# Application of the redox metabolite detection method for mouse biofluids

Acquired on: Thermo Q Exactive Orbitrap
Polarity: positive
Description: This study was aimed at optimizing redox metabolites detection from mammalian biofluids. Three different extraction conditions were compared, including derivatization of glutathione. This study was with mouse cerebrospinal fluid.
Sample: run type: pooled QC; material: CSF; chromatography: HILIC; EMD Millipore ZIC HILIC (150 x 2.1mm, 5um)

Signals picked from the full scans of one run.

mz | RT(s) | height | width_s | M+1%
144.029 | 442 | 1.2e5 | 21 | -
190.035 | 443 | 3.7e5 | 24 | 9
208.045 | 443 | 3.0e5 | 26 | 8
122.084 | 446 | 5.3e6 | 14 | -
74.096 | 446 | 2.1e6 | 12 | -
217.082 | 446 | 1.7e5 | 20 | 12
75.076 | 446 | 1.7e5 | 18 | -
253.103 | 446 | 1.3e5 | 26 | 17
130.159 | 448 | 8.1e5 | 18 | -
114.091 | 448 | 5.5e5 | 21 | -
118.123 | 448 | 3.0e5 | 26 | 8
165.055 | 448 | 2.3e5 | 18 | 10
116.071 | 448 | 2.1e5 | 20 | -
121.081 | 448 | 1.8e5 | 17 | -
136.076 | 448 | 1.6e5 | 21 | 15
247.092 | 448 | 1.5e5 | 21 | -
130.067 | 448 | 1.2e5 | 9 | -
182.081 | 449 | 8.7e5 | 20 | 10
191.105 | 449 | 1.3e5 | 18 | -
192.108 | 451 | 2.0e6 | 20 | -
174.085 | 451 | 4.2e5 | 18 | -
130.068 | 454 | 1.4e5 | 8 | -
145.100 | 455 | 4.1e5 | 20 | -
189.123 | 455 | 1.3e5 | 17 | -
236.014 | 457 | 5.6e5 | 24 | 9
256.092 | 457 | 1.6e5 | 18 | -
274.103 | 457 | 1.0e5 | 18 | -
122.081 | 460 | 4.5e5 | 9 | 6
189.087 | 463 | 1.4e5 | 18 | -
74.096 | 469 | 2.7e6 | 29 | -
114.091 | 469 | 5.3e5 | 17 | -
209.003 | 472 | 3.7e5 | 21 | 7
395.017 | 472 | 1.1e5 | 20 | -
74.096 | 475 | 2.8e6 | 8 | -
162.112 | 475 | 2.1e6 | 15 | 8
130.159 | 475 | 9.3e5 | 20 | -
278.086 | 475 | 1.3e5 | 20 | -
249.108 | 475 | 1.2e5 | 14 | -
284.196 | 475 | 1.1e5 | 51 | -
203.066 | 476 | 6.2e5 | 17 | 8
89.035 | 476 | 4.0e5 | 20 | -
185.056 | 476 | 2.0e5 | 17 | -
414.005 | 476 | 1.1e5 | 6 | -
225.048 | 478 | 1.5e5 | 17 | -
181.008 | 482 | 3.3e5 | 26 | -
160.133 | 484 | 1.8e5 | 20 | -
715.063 | 484 | 1.1e5 | 15 | -
711.069 | 484 | 1.1e5 | 17 | -
212.095 | 485 | 2.1e6 | 29 | 7
172.067 | 485 | 1.7e6 | 15 | -
166.053 | 485 | 6.9e5 | 15 | 5
175.108 | 485 | 5.2e5 | 17 | 7
237.108 | 485 | 2.5e5 | 30 | 9
194.049 | 485 | 1.6e5 | 15 | -
298.093 | 485 | 1.1e5 | 13 | -
74.096 | 487 | 3.1e6 | 13 | -
154.043 | 487 | 1.7e5 | 17 | -
713.065 | 487 | 1.3e5 | 15 | -
263.000 | 487 | 1.0e5 | 21 | -
323.012 | 488 | 1.6e5 | 17 | -
194.084 | 488 | 1.3e5 | 32 | -
130.159 | 490 | 8.6e5 | 9 | -
194.117 | 490 | 3.5e5 | 146 | -
202.034 | 490 | 3.3e5 | 14 | 8
565.998 | 490 | 2.5e5 | 18 | 24
74.096 | 491 | 3.0e6 | 6 | -
365.173 | 491 | 1.1e5 | 14 | 19
74.096 | 496 | 2.6e6 | 8 | -
192.050 | 497 | 1.2e6 | 30 | 8
277.089 | 499 | 1.1e5 | 20 | -
236.014 | 502 | 3.2e5 | 20 | 9
74.096 | 503 | 2.9e6 | 5 | -
205.068 | 503 | 6.1e5 | 18 | 8
74.096 | 506 | 2.7e6 | 8 | -
130.159 | 506 | 7.5e5 | 55 | -
139.018 | 508 | 1.1e5 | 44 | -
74.096 | 512 | 3.0e6 | 9 | -
214.032 | 514 | 9.3e5 | 35 | -
219.097 | 514 | 1.2e5 | 21 | -
263.073 | 515 | 3.8e5 | 23 | 9
225.048 | 515 | 3.8e5 | 17 | 9
74.096 | 517 | 2.8e6 | 11 | -
203.066 | 517 | 5.8e5 | 18 | 7
165.088 | 520 | 3.3e6 | 6 | -
156.077 | 520 | 2.7e6 | 6 | -
310.113 | 520 | 4.2e5 | 17 | 15
332.094 | 520 | 3.7e5 | 17 | 11
274.092 | 520 | 2.0e5 | 17 | 15
292.102 | 520 | 1.6e5 | 15 | 13
463.145 | 521 | 1.6e5 | 14 | 30
139.123 | 521 | 1.2e5 | 27 | -
302.070 | 521 | 1.1e5 | 23 | -
441.162 | 523 | 2.3e7 | 14 | 21
187.069 | 523 | 1.5e5 | 17 | -
294.109 | 523 | 1.4e5 | 14 | 25
175.072 | 523 | 1.1e5 | 14 | -
74.060 | 524 | 1.2e5 | 21 | -
120.065 | 526 | 1.3e6 | 21 | 5
441.187 | 526 | 1.4e5 | 14 | -
74.096 | 527 | 3.5e6 | 9 | -
125.076 | 527 | 6.7e5 | 20 | -
307.026 | 527 | 3.9e5 | 21 | 7
165.088 | 529 | 8.5e6 | 8 | -
90.055 | 529 | 3.2e5 | 6 | -
391.101 | 529 | 2.1e5 | 17 | 15
156.077 | 530 | 6.3e6 | 15 | 7
118.079 | 530 | 1.2e6 | 15 | -
110.071 | 530 | 2.7e5 | 17 | 10
164.091 | 530 | 1.7e5 | 18 | -
132.081 | 530 | 1.0e5 | 19 | -
74.096 | 532 | 3.8e6 | 25 | -
221.003 | 532 | 5.0e5 | 9 | 6
164.085 | 532 | 3.9e5 | 17 | -
104.071 | 532 | 3.4e5 | 119 | -
571.081 | 532 | 1.0e5 | 15 | 23
219.995 | 533 | 5.9e5 | 13 | -
132.066 | 533 | 2.5e5 | 15 | -
281.029 | 533 | 1.2e5 | 13 | -
203.052 | 535 | 3.4e6 | 16 | 7
232.042 | 535 | 1.8e6 | 43 | 7
230.027 | 535 | 3.5e5 | 19 | 9
234.077 | 535 | 3.0e5 | 45 | -
244.079 | 535 | 2.8e5 | 15 | -
302.994 | 535 | 2.0e5 | 12 | -
132.077 | 536 | 2.3e7 | 18 | 0
387.070 | 536 | 1.0e6 | 16 | 14
386.073 | 536 | 2.6e5 | 16 | -
133.074 | 536 | 2.1e5 | 18 | -
298.039 | 536 | 2.1e5 | 15 | -
209.077 | 536 | 1.7e5 | 111 | -
114.066 | 536 | 1.2e5 | 19 | -
255.145 | 536 | 9.8e4 | 15 | -
133.080 | 538 | 8.4e5 | 18 | -
382.114 | 538 | 2.6e5 | 16 | -
396.027 | 538 | 1.2e5 | 33 | -
233.026 | 538 | 1.2e5 | 18 | -
90.055 | 539 | 1.3e6 | 15 | 4
258.110 | 539 | 8.6e5 | 13 | 10
141.018 | 539 | 6.2e5 | 6 | -
333.086 | 539 | 5.0e5 | 19 | 13
94.062 | 539 | 3.9e5 | 12 | -
336.089 | 539 | 2.5e5 | 19 | -
351.055 | 539 | 1.4e5 | 21 | -
114.091 | 542 | 6.5e5 | 21 | -
399.012 | 542 | 4.6e5 | 21 | 18
461.016 | 542 | 2.6e5 | 19 | 23
240.047 | 542 | 2.5e5 | 16 | -
210.061 | 542 | 2.3e5 | 22 | -
575.035 | 542 | 1.3e5 | 21 | -
180.086 | 542 | 1.2e5 | 27 | -
146.045 | 542 | 1.1e5 | 30 | -
147.076 | 544 | 2.7e7 | 6 | -
199.021 | 544 | 1.8e7 | 15 | 7
383.038 | 544 | 7.3e6 | 19 | 14
382.042 | 544 | 1.8e6 | 19 | -
141.018 | 544 | 1.4e6 | 6 | 6
148.060 | 544 | 1.2e6 | 22 | 6
192.050 | 544 | 1.1e6 | 21 | -
375.053 | 544 | 8.3e5 | 16 | 14
373.037 | 544 | 7.3e5 | 19 | 11
174.040 | 544 | 6.8e5 | 45 | 10
368.082 | 544 | 4.0e5 | 18 | 18
348.070 | 544 | 3.0e5 | 12 | 15
214.995 | 544 | 3.0e5 | 18 | -
743.089 | 544 | 2.9e5 | 16 | 32
418.960 | 544 | 2.2e5 | 12 | -
379.086 | 544 | 2.0e5 | 21 | -
191.066 | 544 | 2.0e5 | 48 | -
742.091 | 544 | 1.2e5 | 13 | -
113.023 | 544 | 1.2e5 | 13 | -
398.016 | 544 | 1.1e5 | 21 | -
177.039 | 545 | 6.2e6 | 13 | 7
131.053 | 545 | 1.2e6 | 6 | -
84.044 | 545 | 9.4e5 | 6 | -
129.018 | 545 | 7.4e5 | 13 | 7
360.060 | 545 | 7.2e5 | 19 | -
194.066 | 545 | 6.3e5 | 13 | 8
233.076 | 545 | 3.8e5 | 15 | -
95.013 | 545 | 3.4e5 | 10 | -
255.016 | 545 | 2.6e5 | 15 | -
435.019 | 545 | 2.5e5 | 16 | 16
129.066 | 545 | 1.9e5 | 24 | -
159.029 | 545 | 1.2e5 | 15 | -
361.056 | 547 | 2.8e6 | 19 | 15
276.998 | 547 | 1.3e6 | 18 | 5
284.028 | 547 | 5.8e5 | 16 | 21
372.044 | 547 | 3.4e5 | 13 | 47
376.037 | 547 | 3.3e5 | 13 | 24
377.087 | 547 | 3.1e5 | 19 | -
551.073 | 547 | 2.9e5 | 18 | 36
237.006 | 547 | 2.5e5 | 15 | -
568.053 | 547 | 1.4e5 | 25 | 27
550.065 | 547 | 1.1e5 | 19 | -
111.008 | 547 | 1.0e5 | 12 | -
468.046 | 547 | 9.9e4 | 13 | -
378.083 | 548 | 1.2e6 | 19 | -
126.022 | 548 | 1.1e6 | 19 | -
147.070 | 548 | 3.5e5 | 7 | -
416.067 | 548 | 2.1e5 | 25 | 28
147.067 | 548 | 1.5e5 | 18 | -
281.061 | 550 | 2.0e5 | 39 | 32
377.028 | 550 | 1.1e5 | 25 | -
377.038 | 550 | 9.7e4 | 15 | -
135.101 | 551 | 6.6e5 | 18 | -
567.049 | 551 | 6.3e5 | 25 | -
130.044 | 551 | 4.3e5 | 15 | -
148.004 | 551 | 2.0e5 | 16 | -
130.042 | 551 | 1.2e5 | 18 | -
391.018 | 553 | 7.1e5 | 27 | 13
375.040 | 553 | 5.9e5 | 25 | -
566.042 | 553 | 2.9e5 | 28 | -
102.055 | 553 | 2.6e5 | 13 | -
256.012 | 553 | 1.5e5 | 36 | -
147.076 | 554 | 8.7e7 | 16 | 0
130.050 | 554 | 7.5e7 | 15 | 5
148.080 | 554 | 4.8e6 | 15 | 1
84.044 | 554 | 2.8e6 | 15 | 5
101.071 | 554 | 7.8e5 | 15 | 6
148.073 | 554 | 6.5e5 | 16 | 5
171.076 | 554 | 5.7e5 | 16 | 7
263.087 | 554 | 2.2e5 | 18 | -
131.047 | 556 | 2.5e5 | 15 | -
169.058 | 557 | 1.7e6 | 7 | 6
130.046 | 557 | 3.6e5 | 13 | -
130.089 | 557 | 1.4e5 | 13 | -
114.091 | 559 | 6.4e5 | 13 | -
147.071 | 559 | 4.7e5 | 12 | -
130.056 | 559 | 2.8e5 | 15 | -
102.128 | 559 | 1.8e5 | 188 | 10
147.123 | 559 | 1.6e5 | 16 | -
74.096 | 560 | 4.0e6 | 9 | 5
151.048 | 560 | 2.7e5 | 12 | -
152.032 | 560 | 1.4e5 | 12 | -
185.032 | 562 | 1.1e5 | 13 | -
191.040 | 563 | 1.9e5 | 12 | -
302.994 | 563 | 1.6e5 | 13 | -
267.097 | 563 | 1.3e5 | 13 | -
419.017 | 563 | 1.1e5 | 17 | 18
360.149 | 563 | 1.0e5 | 15 | -
365.105 | 566 | 1.0e6 | 15 | 15
221.003 | 568 | 6.7e5 | 20 | 6
214.032 | 568 | 3.3e5 | 23 | -
237.108 | 568 | 1.3e5 | 26 | -
413.000 | 568 | 9.9e4 | 16 | -
435.011 | 571 | 9.8e4 | 17 | -
139.123 | 572 | 3.0e5 | 34 | -
144.982 | 574 | 2.2e5 | 104 | -
180.086 | 574 | 2.0e5 | 20 | 10
146.980 | 574 | 1.1e5 | 101 | -
144.065 | 574 | 1.0e5 | 21 | -
162.076 | 575 | 5.3e5 | 20 | 6
227.114 | 577 | 6.3e5 | 14 | 12
139.018 | 580 | 1.1e5 | 21 | -
74.096 | 581 | 4.5e6 | 39 | -
154.074 | 581 | 1.0e6 | 15 | -
106.050 | 581 | 2.9e5 | 18 | -
136.064 | 581 | 1.6e5 | 11 | -
128.953 | 583 | 1.2e5 | 21 | -
97.991 | 586 | 1.2e5 | 124 | -
114.091 | 589 | 4.9e5 | 9 | -
123.040 | 589 | 2.0e5 | 578 | -
263.087 | 590 | 2.4e5 | 18 | 12
198.085 | 590 | 2.0e5 | 12 | -
139.055 | 593 | 3.3e5 | 15 | -
184.073 | 593 | 2.8e5 | 14 | -
399.144 | 593 | 1.1e5 | 15 | 17
176.103 | 595 | 1.1e6 | 16 | 7
159.076 | 595 | 8.2e5 | 16 | 6
139.123 | 599 | 3.1e5 | 53 | -
544.457 | 599 | 2.2e5 | 70 | -
598.000 | 599 | 2.1e5 | 22 | 24
451.007 | 599 | 1.8e5 | 44 | -
113.107 | 599 | 1.1e5 | 104 | -
572.488 | 599 | 1.0e5 | 44 | -
236.998 | 601 | 2.2e5 | 62 | -
293.097 | 601 | 1.7e5 | 28 | -
242.132 | 601 | 1.0e5 | 15 | -
156.077 | 603 | 8.5e5 | 17 | 7
114.091 | 603 | 5.1e5 | 42 | -
469.017 | 603 | 1.4e5 | 35 | -
241.129 | 605 | 9.7e5 | 17 | -
166.071 | 607 | 4.7e6 | 12 | -
276.118 | 607 | 1.8e6 | 13 | 11
192.050 | 607 | 4.9e5 | 21 | 8
212.043 | 607 | 3.9e5 | 13 | -
174.998 | 607 | 3.3e5 | 44 | -
144.987 | 607 | 1.3e5 | 39 | -
210.061 | 610 | 5.2e5 | 21 | -
255.008 | 612 | 5.7e5 | 36 | -
233.026 | 612 | 3.7e5 | 18 | 6
167.074 | 612 | 2.6e5 | 21 | 20
120.065 | 612 | 1.4e5 | 23 | -
365.105 | 616 | 2.3e5 | 26 | 14
232.129 | 616 | 1.9e5 | 15 | -
156.987 | 616 | 1.9e5 | 48 | -
74.096 | 621 | 3.1e6 | 18 | -
249.045 | 625 | 4.6e5 | 15 | 8
277.139 | 625 | 2.8e5 | 13 | 14
271.027 | 625 | 1.3e5 | 15 | -
222.982 | 632 | 1.0e5 | 15 | -
150.998 | 634 | 1.7e5 | 20 | -
128.953 | 636 | 2.1e5 | 15 | -
139.018 | 636 | 1.2e5 | 44 | -
74.096 | 638 | 2.5e6 | 37 | -
347.071 | 638 | 1.2e5 | 15 | -
142.948 | 640 | 1.1e5 | 13 | -
114.091 | 645 | 4.7e5 | 15 | -
476.979 | 651 | 2.9e5 | 22 | 15
233.149 | 651 | 1.3e5 | 18 | -
252.992 | 653 | 1.1e6 | 35 | -
231.011 | 653 | 6.8e5 | 15 | 6
454.997 | 653 | 2.0e5 | 18 | 14
268.966 | 653 | 1.1e5 | 31 | -
181.008 | 656 | 7.1e5 | 42 | 5
114.091 | 656 | 5.1e5 | 37 | -
482.997 | 656 | 4.3e5 | 28 | 13
246.985 | 656 | 1.3e5 | 15 | -
706.983 | 656 | 1.1e5 | 24 | -
365.082 | 658 | 2.7e5 | 20 | 13
389.080 | 658 | 1.0e5 | 20 | -
104.107 | 664 | 1.2e6 | 22 | 6
291.129 | 671 | 1.7e5 | 13 | -
74.096 | 673 | 2.1e6 | 15 | -
274.974 | 673 | 1.5e5 | 37 | -
139.018 | 675 | 1.0e5 | 31 | -
139.018 | 682 | 1.3e5 | 9 | -
128.953 | 688 | 3.1e5 | 24 | -
97.991 | 688 | 1.3e5 | 50 | -
164.067 | 688 | 1.3e5 | 395 | -
142.948 | 688 | 1.0e5 | 39 | -
74.096 | 691 | 2.0e6 | 35 | -
156.948 | 702 | 2.2e5 | 18 | -
619.165 | 710 | 3.1e5 | 15 | 17
142.938 | 713 | 3.8e5 | 18 | -
262.887 | 713 | 1.8e5 | 13 | -
139.018 | 713 | 1.2e5 | 18 | -
164.920 | 715 | 2.8e5 | 22 | -
162.076 | 719 | 1.4e5 | 66 | -
180.087 | 721 | 1.3e5 | 46 | -
139.018 | 728 | 1.3e5 | 13 | -
243.965 | 730 | 2.8e5 | 22 | 6
283.957 | 730 | 1.2e5 | 24 | -
128.953 | 734 | 4.7e5 | 11 | -
139.018 | 739 | 1.2e5 | 7 | -
128.953 | 743 | 6.4e5 | 9 | -
139.018 | 748 | 1.4e5 | 9 | -
74.096 | 752 | 1.7e6 | 24 | -
139.018 | 759 | 1.5e5 | 11 | -
128.953 | 763 | 7.1e5 | 20 | -
189.160 | 767 | 3.8e5 | 22 | 8
191.139 | 778 | 2.1e5 | 20 | 7
128.953 | 783 | 8.0e5 | 11 | -
136.950 | 809 | 1.2e5 | 99 | -
139.018 | 813 | 1.3e5 | 20 | -
74.096 | 815 | 1.7e6 | 57 | -
157.170 | 822 | 1.1e5 | 72 | -
128.953 | 826 | 8.1e5 | 11 | -
139.018 | 826 | 1.3e5 | 9 | -
130.086 | 841 | 6.8e5 | 11 | 7
147.113 | 846 | 1.5e6 | 22 | -
169.095 | 846 | 1.1e5 | 20 | -
139.018 | 847 | 1.2e5 | 13 | -
74.096 | 849 | 1.8e6 | 30 | -
130.086 | 849 | 7.9e5 | 8 | -
155.127 | 849 | 4.9e5 | 22 | -
137.103 | 849 | 2.2e5 | 23 | -
191.077 | 850 | 1.7e5 | 22 | -
74.096 | 853 | 1.8e6 | 12 | -
139.018 | 861 | 1.4e5 | 20 | -
128.953 | 865 | 8.3e5 | 29 | -
74.096 | 876 | 1.9e6 | 41 | -
97.991 | 877 | 1.6e5 | 410 | -
114.091 | 879 | 5.1e5 | 265 | -
175.119 | 885 | 3.4e6 | 27 | 7
184.124 | 885 | 1.5e5 | 26 | -
144.927 | 885 | 1.3e5 | 272 | -
185.127 | 886 | 3.0e6 | 26 | -
162.929 | 895 | 1.2e5 | 404 | -
128.953 | 900 | 8.2e5 | 15 | -
136.950 | 900 | 1.3e5 | 239 | -
139.018 | 903 | 1.3e5 | 29 | -
128.953 | 906 | 8.4e5 | 12 | -
139.123 | 909 | 2.1e5 | 50 | -
74.096 | 910 | 1.8e6 | 136 | -
139.123 | 936 | 2.6e5 | 11 | -
139.018 | 942 | 1.2e5 | 12 | -
139.123 | 945 | 2.5e5 | 21 | -
113.107 | 945 | 1.1e5 | 81 | -
139.018 | 948 | 1.3e5 | 11 | -
114.091 | 959 | 4.7e5 | 11 | -
114.091 | 965 | 4.9e5 | 17 | -
139.018 | 968 | 1.2e5 | 17 | -
139.018 | 975 | 1.1e5 | 26 | -
139.123 | 980 | 3.3e5 | 98 | -
139.018 | 1001 | 1.3e5 | 11 | -
128.953 | 1010 | 7.1e5 | 30 | -
119.085 | 1013 | 1.8e5 | 142 | -
128.953 | 1034 | 7.1e5 | 29 | -
139.018 | 1045 | 1.1e5 | 32 | -
114.091 | 1046 | 5.0e5 | 92 | -
